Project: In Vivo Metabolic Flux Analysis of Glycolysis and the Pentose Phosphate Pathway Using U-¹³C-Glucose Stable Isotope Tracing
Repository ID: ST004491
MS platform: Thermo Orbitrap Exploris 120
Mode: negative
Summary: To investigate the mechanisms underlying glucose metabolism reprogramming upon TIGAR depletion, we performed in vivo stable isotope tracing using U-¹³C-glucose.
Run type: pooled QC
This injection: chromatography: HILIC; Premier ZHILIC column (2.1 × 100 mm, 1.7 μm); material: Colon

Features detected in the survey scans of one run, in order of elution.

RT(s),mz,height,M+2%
19,216.880,3.1e4,-
20,387.156,7.9e4,-
20,346.177,5.1e4,-
20,216.854,3.9e4,-
20,167.071,3.3e4,-
20,237.108,2.9e4,-
20,166.040,1.6e5,-
20,285.222,1.3e5,-
20,301.023,1.2e5,-
20,343.170,7.8e4,-
20,150.009,6.7e4,-
20,151.006,5.7e4,-
20,242.176,4.3e4,-
20,220.147,4.0e4,-
20,178.844,2.8e4,-
20,207.139,2.7e4,-
21,325.311,2.5e5,-
21,300.026,2.2e5,-
21,281.158,2.1e5,-
21,390.240,2.1e5,-
21,299.043,1.9e5,-
21,367.358,1.6e5,-
21,160.038,1.3e5,-
21,391.248,7.6e4,-
21,247.170,5.5e4,-
21,351.327,3.0e5,-
21,323.296,2.7e5,-
21,357.014,2.0e5,-
21,385.311,1.6e5,-
22,241.057,2.4e5,-
22,317.249,1.9e5,-
23,358.242,2.6e5,-
24,387.252,2.9e5,-
25,307.228,2.4e5,-
25,365.268,2.3e5,-
25,301.015,1.8e5,-
25,364.255,1.7e5,-
25,283.228,2.7e5,-
25,277.181,2.5e5,-
25,235.170,2.4e5,-
25,375.034,2.0e5,-
26,211.170,2.3e5,-
26,254.140,1.7e5,-
26,250.145,1.4e5,-
26,273.134,1.2e5,-
26,277.144,2.7e5,-
26,263.166,8.5e4,-
27,229.181,2.4e5,-
27,257.212,2.3e5,-
27,179.108,1.9e5,-
27,239.060,1.1e5,-
27,378.232,9.8e4,-
27,387.239,8.5e4,-
27,275.144,3.0e5,-
27,235.138,2.3e5,-
27,261.186,1.9e5,-
27,233.155,9.4e4,-
27,295.155,7.3e4,-
27,373.275,6.3e4,-
27,367.321,4.9e4,-
27,213.077,4.1e4,-
28,183.005,2.1e5,-
28,328.213,1.8e5,-
28,214.145,1.5e5,-
28,246.117,1.4e5,-
28,301.006,1.2e5,-
28,321.044,1.1e5,-
28,227.005,1.6e5,-
28,272.096,1.1e5,-
28,251.165,9.1e4,-
28,255.124,8.1e4,-
28,165.056,7.7e4,-
28,329.107,6.3e4,-
28,167.144,6.2e4,-
28,319.192,5.3e4,-
28,321.207,3.1e4,-
29,151.040,2.9e5,-
29,315.254,2.8e5,-
29,227.165,2.4e5,-
29,183.139,2.3e5,-
29,245.013,2.2e5,-
29,172.142,2.1e5,-
29,265.181,2.0e5,-
29,226.007,1.8e5,-
29,234.117,1.6e5,-
29,260.144,1.3e5,-
29,277.123,1.3e5,-
29,283.191,1.2e5,-
29,319.133,8.7e4,-
29,342.264,7.0e4,-
29,286.140,6.7e4,-
29,193.123,1.2e5,-
29,220.147,1.0e5,-
29,344.244,7.2e4,-
29,284.223,6.8e4,-
29,169.098,4.5e4,-
29,179.144,3.9e4,-
29,244.171,3.0e4,-
29,205.123,3.0e4,-
29,368.105,2.5e5,-
29,395.124,2.0e5,-
29,370.102,9.0e4,-
29,328.104,7.9e4,-
29,285.134,7.2e4,-
29,216.082,6.6e4,-
29,305.176,6.0e4,-
29,382.091,5.3e4,-
29,172.044,5.1e4,-
29,217.066,4.4e4,-
29,156.019,3.5e4,-
29,272.161,2.7e4,-
30,169.123,2.3e5,-
30,291.138,1.7e5,-
30,237.150,1.7e5,-
30,255.052,1.6e5,-
30,165.979,1.4e5,-
30,311.150,4.5e4,-
30,341.197,6.2e4,-
30,247.112,5.2e4,-
30,276.127,3.5e4,-
30,226.153,2.9e4,-
31,297.134,2.2e5,-
31,349.202,1.5e5,-
31,273.134,9.7e4,-
31,163.061,3.8e4,-
31,285.207,2.6e5,-
31,369.214,1.6e5,-
31,203.002,1.4e5,-
31,192.991,1.3e5,-
31,193.025,1.2e5,-
31,291.055,1.1e5,-
31,316.042,9.4e4,-
31,357.120,7.9e4,-
31,175.025,7.9e4,-
31,217.144,5.9e4,-
31,223.037,4.9e4,-
32,201.150,1.6e5,-
32,167.108,8.5e4,-
32,331.192,8.4e4,-
32,327.181,4.0e4,-
32,212.137,3.9e4,-
32,191.108,3.9e4,-
32,265.075,3.6e4,-
32,237.080,2.9e4,-
32,202.054,2.8e5,-
32,260.096,2.4e5,-
32,301.122,2.4e5,-
32,287.223,2.3e5,-
32,170.988,2.1e5,-
32,327.218,2.0e5,-
32,270.207,1.7e5,-
32,241.145,1.6e5,-
32,317.212,1.6e5,-
32,393.045,1.4e5,-
32,255.160,1.3e5,-
32,197.118,1.3e5,-
32,275.023,1.2e5,-
32,387.254,1.2e5,-
32,229.144,1.1e5,-
32,287.107,1.0e5,-
32,344.207,1.0e5,-
32,235.134,9.9e4,-
32,326.234,8.8e4,-
32,271.155,8.4e4,-
32,355.249,8.3e4,-
32,377.233,8.0e4,-
32,203.129,7.6e4,-
32,183.103,7.6e4,-
32,207.103,6.9e4,-
32,360.149,6.9e4,-
32,155.108,6.7e4,-
32,397.260,6.5e4,-
32,367.212,6.3e4,-
32,271.192,6.2e4,-
32,283.119,6.1e4,-
32,339.181,5.9e4,-
32,393.242,5.9e4,-
32,217.108,5.6e4,-
32,252.161,5.6e4,-
32,240.160,5.6e4,-
32,267.160,5.5e4,-
32,243.160,5.1e4,-
32,285.171,4.6e4,-
32,297.171,4.6e4,-
32,259.155,4.5e4,-
32,262.112,4.1e4,-
32,195.066,4.1e4,-
32,181.087,3.8e4,-
32,241.108,3.7e4,-
32,313.202,3.1e4,-
32,153.092,3.1e4,-
32,245.139,3.1e4,-
32,328.248,2.9e4,-
32,347.185,2.8e4,-
32,313.165,2.7e4,-
32,185.118,2.9e5,-
32,192.070,2.8e5,-
32,349.238,2.2e5,-
32,331.249,1.9e5,-
32,251.129,1.9e5,-
32,219.077,1.9e5,-
32,257.176,1.8e5,-
32,381.264,1.8e5,-
32,327.253,1.5e5,-
32,270.117,1.5e5,-
32,227.129,1.4e5,-
32,173.991,1.2e5,-
32,259.192,1.1e5,-
32,201.113,1.1e5,-
32,341.270,1.1e5,-
32,301.157,1.1e5,-
32,356.104,9.6e4,-
32,169.087,9.6e4,-
32,283.155,8.3e4,-
32,387.194,8.1e4,-
32,311.186,8.1e4,-
32,277.072,7.6e4,-
32,295.155,7.4e4,-
32,256.192,7.3e4,-
32,361.153,7.2e4,-
32,393.227,7.1e4,-
32,195.103,6.7e4,-
32,299.186,6.4e4,-
32,231.160,6.4e4,-
32,371.245,5.2e4,-
32,278.107,5.0e4,-
32,301.202,5.0e4,-
32,373.259,4.4e4,-
32,204.070,4.4e4,-
32,343.212,4.3e4,-
32,243.124,4.2e4,-
32,379.215,4.2e4,-
32,321.171,3.9e4,-
32,164.072,3.8e4,-
32,286.202,3.7e4,-
32,395.244,3.6e4,-
32,225.113,3.6e4,-
32,211.098,3.5e4,-
32,176.072,3.2e4,-
32,275.150,3.1e4,-
32,267.124,3.0e4,-
32,385.223,2.9e4,-
33,190.087,2.1e5,-
33,161.022,1.7e5,-
33,160.038,1.4e5,-
33,345.228,6.4e4,-
33,376.224,4.5e4,-
33,377.200,3.8e4,-
33,399.218,3.3e4,-
33,152.996,2.9e4,-
33,159.103,1.1e5,-
33,283.084,4.7e4,-
33,395.257,3.1e4,-
34,166.014,3.3e4,-
34,363.112,2.7e4,-
34,272.187,4.6e4,-
34,351.184,3.3e4,-
35,156.103,7.7e4,-
35,377.148,3.9e4,-
35,375.112,3.4e4,-
35,198.041,5.6e4,-
35,227.997,3.4e4,-
35,377.270,3.0e4,-
36,213.964,6.6e4,-
36,353.034,5.2e4,-
36,261.007,2.7e4,-
37,209.990,7.7e4,-
37,230.997,5.2e4,-
39,248.079,3.2e4,-
40,257.078,5.2e4,-
40,279.995,3.5e4,-
40,198.041,2.8e4,-
41,277.060,1.8e5,33
41,317.139,5.7e4,-
41,301.129,4.6e4,-
41,151.051,2.9e4,-
42,247.028,2.2e5,6
42,207.012,7.8e4,-
42,303.138,3.5e4,-
42,171.103,2.1e5,-
42,160.999,3.3e4,-
43,173.009,6.8e4,-
43,226.996,3.4e4,-
43,174.023,2.4e5,-
43,162.903,1.2e5,-
43,302.027,1.1e5,-
43,222.028,9.2e4,-
43,164.900,8.2e4,-
43,199.007,4.8e4,-
43,178.055,3.0e4,-
44,173.987,1.4e5,-
44,313.238,4.5e4,-
44,230.049,4.0e4,-
44,160.935,3.7e4,-
44,228.045,7.8e4,-
44,347.244,7.0e4,-
44,174.060,3.8e4,-
44,201.034,3.0e4,-
45,203.002,1.1e5,-
46,154.947,2.9e5,-
46,226.987,2.8e4,-
46,228.160,8.9e4,-
46,313.119,8.6e4,-
46,232.925,5.8e4,-
46,154.064,5.2e4,-
46,272.031,2.8e4,-
47,279.081,1.0e5,-
47,155.947,3.7e4,-
47,182.046,2.1e5,-
47,367.099,8.1e4,-
47,221.006,4.2e4,-
47,257.024,2.7e4,-
48,243.044,1.1e5,-
48,285.126,7.2e4,-
48,311.223,1.3e5,-
48,245.029,1.1e5,-
48,253.032,1.1e5,17
48,269.009,6.6e4,-
48,210.945,4.8e4,-
48,216.034,3.5e4,-
48,359.190,3.0e4,-
48,266.151,3.0e4,-
48,340.080,2.9e4,-
49,188.002,1.2e5,-
49,275.014,2.8e4,-
50,321.094,1.2e5,-
50,371.244,5.6e4,-
50,192.981,5.5e4,-
50,299.223,3.1e4,-
52,198.041,3.5e4,-
52,263.044,2.3e5,36
52,184.062,1.6e5,-
52,217.035,8.2e4,-
52,216.981,3.1e4,-
53,259.046,1.6e5,-
53,175.098,3.9e4,-
54,189.034,1.4e5,-
55,226.036,4.0e4,-
55,312.226,2.6e4,-
55,194.906,2.1e5,-
55,157.087,5.6e4,-
55,161.914,4.8e4,-
56,150.989,2.3e5,-
56,168.999,1.4e5,-
56,178.018,3.5e4,-
56,304.979,3.3e4,-
56,195.906,3.2e4,-
57,164.039,8.5e4,-
57,151.985,7.9e4,-
57,320.073,7.6e4,-
57,178.995,6.4e4,-
57,206.049,2.9e4,-
58,293.055,2.6e5,31
58,166.051,3.3e4,-
58,166.984,3.2e4,-
59,212.020,1.7e5,-
59,281.089,4.8e4,-
59,279.995,5.7e4,-
59,202.018,4.3e4,-
59,160.044,3.7e4,-
59,309.207,2.9e4,-
60,254.013,2.3e5,-
60,243.171,1.4e5,-
60,167.046,1.2e5,7
60,238.989,5.9e4,-
60,174.955,2.7e4,-
60,196.994,2.6e5,-
60,232.925,2.1e5,-
60,254.948,1.1e5,-
60,208.119,1.0e5,-
60,292.891,8.8e4,-
60,256.961,7.6e4,-
60,194.982,6.9e4,21
60,204.124,6.1e4,-
60,153.982,5.0e4,-
60,278.985,4.5e4,-
60,221.031,4.5e4,-
60,156.944,4.0e4,-
60,238.072,3.4e4,-
60,334.938,3.3e4,-
60,233.924,3.2e4,-
60,187.061,3.1e4,-
60,208.065,3.0e4,-
60,251.079,3.0e4,-
60,197.993,2.7e4,-
61,178.984,9.7e4,-
61,159.030,8.9e4,-
61,214.145,6.6e4,-
61,155.947,5.1e4,-
61,237.993,5.0e4,-
61,273.171,4.5e4,-
61,254.907,4.1e4,-
61,193.087,3.5e4,-
61,314.928,3.0e4,-
61,255.949,2.8e4,-
61,173.957,3.5e4,-
61,261.128,3.1e4,-
61,270.926,2.9e4,-
62,162.077,1.5e5,-
62,203.002,9.2e4,-
